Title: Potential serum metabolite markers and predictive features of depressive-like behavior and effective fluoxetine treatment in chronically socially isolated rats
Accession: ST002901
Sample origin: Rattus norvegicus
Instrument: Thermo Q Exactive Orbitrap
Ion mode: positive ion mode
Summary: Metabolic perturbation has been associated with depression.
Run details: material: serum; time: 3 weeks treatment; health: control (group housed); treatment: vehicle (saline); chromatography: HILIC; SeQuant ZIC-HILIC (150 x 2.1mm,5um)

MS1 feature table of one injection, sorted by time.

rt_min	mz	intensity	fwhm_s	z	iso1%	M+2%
16.34	260.1710	5.8e4	16	-	-	-
16.34	318.1283	4.0e4	63	-	-	-
16.34	123.0913	3.2e4	56	-	-	-
16.40	130.0860	1.4e6	16	-	-	-
16.40	219.0823	1.3e5	26	-	-	-
16.40	256.2992	1.1e5	782	-	-	-
16.45	175.1275	1.7e6	10	-	-	-
16.45	88.0754	7.1e5	10	-	-	-
16.45	223.1434	1.8e5	13	-	-	-
16.45	130.1224	1.5e5	13	-	-	-
16.45	207.1084	1.5e5	13	-	-	-
16.45	275.0427	1.4e5	16	-	-	-
16.45	403.1483	7.5e4	16	-	-	-
16.45	857.1699	5.9e4	16	-	-	-
16.45	83.0407	5.4e4	59	-	-	-
16.45	381.2197	4.4e4	16	-	-	-
16.45	352.3198	4.4e4	138	-	-	-
16.45	167.0812	3.2e4	20	-	-	-
16.45	80.0367	3.1e4	200	-	-	-
16.45	75.0633	2.9e4	33	-	-	-
16.45	344.2265	2.7e4	29	-	-	-
16.50	184.1234	7.8e5	13	-	-	-
16.50	523.3408	7.0e5	13	1	18	-
16.50	70.0650	6.5e5	20	-	-	-
16.50	114.1023	5.5e5	13	-	-	-
16.50	359.2375	5.1e5	13	-	-	-
16.50	157.1081	3.5e5	13	-	-	-
16.50	371.2113	3.2e5	20	-	-	-
16.50	60.0445	2.9e5	13	-	-	-
16.50	131.1289	2.7e5	13	-	-	-
16.50	697.4509	2.4e5	13	1	35	-
16.50	184.1291	2.0e5	13	-	-	-
16.50	138.1050	1.8e5	13	-	-	-
16.50	167.1036	1.7e5	13	-	-	-
16.50	122.0841	1.6e5	20	-	-	-
16.50	179.0893	1.5e5	16	-	-	-
16.50	87.0783	1.4e5	13	-	-	-
16.50	115.0863	9.9e4	13	-	-	-
16.50	857.1243	9.3e4	16	-	-	-
16.50	292.1966	7.7e4	16	-	-	-
16.50	180.0736	7.4e4	16	-	-	-
16.50	270.0638	6.6e4	13	-	-	-
16.50	187.1306	5.9e4	13	-	-	-
16.50	133.0969	4.9e4	20	-	-	-
16.50	213.0742	3.5e4	13	-	-	-
16.50	388.3408	3.3e4	20	-	-	-
16.50	74.0226	3.0e4	33	-	-	-
16.50	235.0894	2.8e4	23	-	-	-
16.50	95.0567	2.7e4	26	-	-	-
16.50	154.0859	2.6e4	261	-	-	-
16.56	252.1334	1.5e5	16	-	-	-
16.56	152.0257	4.0e4	33	-	-	-
16.56	196.1257	3.0e4	30	-	-	-
16.56	68.0495	2.9e4	46	-	-	-
16.56	257.3025	2.7e4	151	-	-	-
16.56	139.0974	2.3e4	30	-	-	-
16.61	126.1023	7.2e5	16	-	-	-
16.61	153.0655	6.7e5	13	-	-	-
16.61	204.1337	5.7e5	13	-	-	-
16.61	72.0807	3.9e5	33	-	-	-
16.61	171.0897	3.8e5	13	-	-	-
16.61	60.0558	3.5e5	20	-	-	-
16.61	109.0758	2.7e5	13	-	-	-
16.61	125.0706	2.2e5	20	-	-	-
16.61	274.1866	9.5e4	23	-	-	-
16.61	222.0854	4.7e4	310	-	-	-
16.61	157.0057	4.2e4	46	-	-	-
16.61	230.2108	4.1e4	99	-	-	-
16.61	112.0391	2.7e4	56	-	-	-
16.67	102.1275	1.7e5	964	-	-	-
16.67	126.0660	6.8e4	514	-	-	-
16.67	125.9858	2.9e4	95	-	-	-
16.67	86.0234	2.1e4	72	-	-	-
16.72	88.0755	8.8e5	56	-	-	-
16.72	337.1705	2.9e5	20	-	-	-
16.78	302.1337	1.7e6	17	-	-	-
16.78	221.1489	8.7e5	13	-	-	-
16.78	209.1278	8.7e5	13	-	-	-
16.78	179.1279	6.3e5	17	-	-	-
16.78	83.0579	4.8e5	72	-	-	-
16.78	242.6412	2.2e5	17	-	-	-
16.78	72.0443	2.4e4	541	-	-	-
16.78	77.0911	2.4e4	254	-	-	-
16.83	132.1016	1.3e6	30	-	-	-
16.83	130.1588	5.5e5	79	-	-	-
16.83	227.1131	4.4e5	13	-	-	-
16.83	357.2484	3.4e5	17	-	-	-
16.83	315.1990	1.6e5	20	-	-	-
16.83	399.1428	1.4e5	20	-	-	-
16.83	279.1539	7.7e4	36	-	-	-
16.83	315.1867	7.4e4	13	-	-	-
16.83	142.0859	5.6e4	106	-	-	-
16.83	782.5645	5.4e4	39	-	-	-
16.83	255.1331	4.5e4	33	-	-	-
16.83	140.0703	4.4e4	116	-	-	-
16.83	242.1022	3.7e4	99	-	-	-
16.83	786.5957	3.2e4	53	-	-	-
16.89	191.0761	1.2e6	20	1	5	-
16.89	293.2172	1.2e6	16	-	-	-
16.89	112.0754	8.0e5	13	-	-	-
16.89	169.0942	6.9e5	16	-	-	-
16.89	84.0572	6.0e5	70	-	-	-
16.89	90.0943	5.3e5	13	-	-	-
16.89	154.1231	4.9e5	16	-	-	-
16.89	101.1071	4.4e5	13	-	-	-
16.89	102.0911	4.2e5	23	-	-	-
16.89	131.0829	4.0e5	16	-	-	-
16.89	347.1363	3.9e5	16	-	-	-
16.89	247.0366	2.7e5	16	-	-	-
16.89	111.0913	2.7e5	13	-	-	-
16.89	359.1628	2.3e5	16	-	-	-
16.89	136.0996	2.3e5	16	-	-	-
16.89	61.0285	2.1e5	207	-	-	-
16.89	154.1295	1.9e5	13	-	-	-
16.89	524.3700	1.8e5	23	1	31	-
16.89	85.0649	1.4e5	13	-	-	-
16.89	369.2484	1.3e5	16	-	-	-
16.89	74.0232	1.2e5	23	-	-	-
16.89	242.0578	9.9e4	13	-	-	-
16.89	113.0594	9.1e4	16	-	-	-
16.89	85.0773	8.0e4	17	-	-	-
16.89	369.1179	7.9e4	16	-	-	-
16.89	106.0649	7.1e4	13	-	-	-
16.89	83.0802	6.7e4	23	-	-	-
16.89	337.1809	6.5e4	16	-	-	-
16.89	82.0649	6.3e4	13	-	-	-
16.89	215.0870	5.6e4	16	-	-	-
16.89	171.1123	5.5e4	33	-	-	-
16.89	522.3536	5.2e4	20	-	-	-
16.89	123.0804	4.9e4	59	-	-	-
16.89	140.0814	4.8e4	63	-	-	-
16.89	272.1705	4.2e4	13	-	-	-
16.89	223.1060	2.8e4	119	-	-	-
16.94	147.0947	1.5e5	13	-	-	-
16.94	147.0994	1.0e5	13	-	-	-
16.94	130.0973	5.5e4	36	-	-	-
16.94	212.0946	3.5e4	20	-	-	-
17.00	104.1067	1.7e6	20	-	-	-
17.00	110.0599	1.1e5	511	-	-	-
17.00	184.1076	1.1e5	23	-	-	-
17.00	83.0518	8.6e4	49	-	-	-
17.00	520.3382	8.6e4	23	-	-	-
17.00	158.0959	8.3e4	63	-	-	-
17.00	137.1008	7.4e4	66	-	-	-
17.00	178.1222	5.2e4	587	-	-	-
17.00	209.1378	5.0e4	601	-	-	-
17.00	133.0315	4.3e4	23	-	-	-
17.00	148.0965	3.8e4	277	-	-	-
17.00	117.0655	3.8e4	63	-	-	-
17.00	75.0558	3.5e4	53	-	-	-
17.00	128.0617	2.9e4	92	-	-	-
17.00	213.1593	2.6e4	30	-	-	-
17.00	71.0127	2.3e4	27	-	-	-
17.05	90.0547	1.2e6	23	-	-	-
17.05	114.0659	9.9e5	72	-	-	-
17.05	64.0158	9.3e5	60	-	-	-
17.05	128.0703	8.0e5	17	1	7	5
17.05	205.1541	7.4e5	13	-	-	-
17.05	74.0599	7.3e5	353	-	-	-
17.05	309.1644	5.6e5	36	1	13	-
17.05	125.0150	5.5e5	151	-	-	-
17.05	166.0415	4.9e5	927	-	-	-
17.05	141.1131	3.5e5	85	-	-	-
17.05	194.1172	2.4e5	868	-	-	-
17.05	114.0911	2.2e5	343	-	-	-
17.05	160.0965	9.3e4	102	-	-	-
17.05	229.1540	7.3e4	23	-	-	-
17.05	351.2112	6.6e4	13	-	-	-
17.05	247.1776	6.4e4	10	-	-	-
17.05	178.0583	6.2e4	43	-	-	-
17.05	117.1019	5.9e4	16	-	-	-
17.05	123.0912	5.5e4	83	-	-	-
17.05	131.1622	5.1e4	207	-	-	-
17.05	173.1282	4.8e4	46	-	-	-
17.05	291.1543	4.1e4	20	-	-	-
17.05	124.0957	3.6e4	13	-	-	-
17.05	187.1074	3.6e4	26	-	-	-
17.05	157.0055	2.5e4	13	-	-	-
17.11	123.5939	3.3e5	13	-	-	-
17.16	74.0963	1.7e6	26	-	-	-
17.16	204.1337	5.0e5	13	-	-	-
17.16	226.1155	2.8e5	13	-	-	-
17.16	121.0681	1.4e5	10	-	-	-
17.16	260.1959	1.1e5	23	-	-	-
17.16	187.1437	6.5e4	13	-	-	-
17.16	188.1149	4.7e4	16	-	-	-
17.16	153.0324	2.9e4	50	-	-	-
17.22	141.1131	3.2e5	50	-	-	-
17.22	83.0802	4.8e4	83	-	-	-
17.22	68.0495	4.5e4	33	-	-	-
17.22	279.2018	4.2e4	20	-	-	-
17.22	176.1129	3.0e4	26	-	-	-
17.22	135.0874	2.8e4	66	-	-	-
17.27	144.1491	1.1e6	13	-	-	-
17.27	265.1860	9.1e5	13	-	-	-
17.27	164.0735	8.7e5	13	-	-	-
17.27	128.0702	8.4e5	13	1	6	-
17.27	114.0660	8.2e5	26	-	-	-
17.27	144.9818	6.5e5	66	-	-	-
17.27	102.0547	5.0e5	16	1	6	-
